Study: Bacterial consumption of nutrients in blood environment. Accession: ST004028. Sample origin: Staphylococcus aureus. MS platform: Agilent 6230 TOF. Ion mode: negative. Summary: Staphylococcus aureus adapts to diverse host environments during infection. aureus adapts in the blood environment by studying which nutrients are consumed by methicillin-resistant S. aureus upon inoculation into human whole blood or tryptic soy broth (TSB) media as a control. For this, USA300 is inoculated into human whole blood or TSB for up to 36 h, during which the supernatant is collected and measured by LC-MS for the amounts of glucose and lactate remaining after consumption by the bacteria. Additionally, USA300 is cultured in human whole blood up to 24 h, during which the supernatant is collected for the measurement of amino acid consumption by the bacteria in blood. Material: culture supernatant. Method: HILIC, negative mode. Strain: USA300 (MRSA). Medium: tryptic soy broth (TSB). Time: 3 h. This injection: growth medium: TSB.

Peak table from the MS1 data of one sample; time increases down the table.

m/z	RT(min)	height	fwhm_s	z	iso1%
579.324	12.79	1.8e4	4	1	40
409.167	12.79	1.6e4	4	-	-
387.186	12.79	1.0e4	3	-	-
311.166	12.79	9.8e3	4	-	-
374.239	12.79	9.4e3	4	-	-
479.273	12.79	8.4e3	4	-	-
353.193	12.79	8.3e3	3	-	-
389.171	12.79	7.7e3	4	-	-
339.178	12.79	7.4e3	4	-	-
447.198	12.79	6.2e3	5	-	-
154.972	12.81	1.9e4	33	-	-
550.254	12.81	1.4e4	5	-	-
606.289	12.81	1.4e4	6	-	-
628.270	12.81	1.2e4	4	-	-
593.338	12.81	9.8e3	6	-	-
448.191	12.81	9.5e3	5	-	-
772.401	12.81	6.9e3	5	-	-
366.190	12.81	6.9e3	4	-	-
90.138	12.83	1.1e4	7	-	-
581.288	12.83	1.1e4	5	-	-
1021.599	12.83	8.9e3	6	-	-
572.320	12.83	8.4e3	6	-	-
170.832	12.84	3.7e4	9	-	-
172.830	12.84	2.8e4	9	-	-
168.835	12.84	2.2e4	9	-	-
528.270	12.84	1.4e4	7	-	-
805.431	12.86	2.0e4	5	1	50
758.439	12.86	7.3e3	4	1	51
501.259	12.86	6.7e3	6	1	43
677.369	12.86	6.2e3	12	-	-
574.190	12.88	1.6e4	5	1	36
434.228	12.88	9.7e3	5	1	30
584.221	12.88	6.2e3	6	-	-
754.332	12.89	1.0e4	6	-	-
388.173	12.89	7.5e3	5	-	-
757.454	12.94	7.1e3	5	-	-
399.237	12.96	7.7e3	7	-	-
1037.997	12.98	7.1e3	84	-	-
1011.507	12.99	2.2e4	5	1	60
485.225	12.99	1.8e4	6	1	29
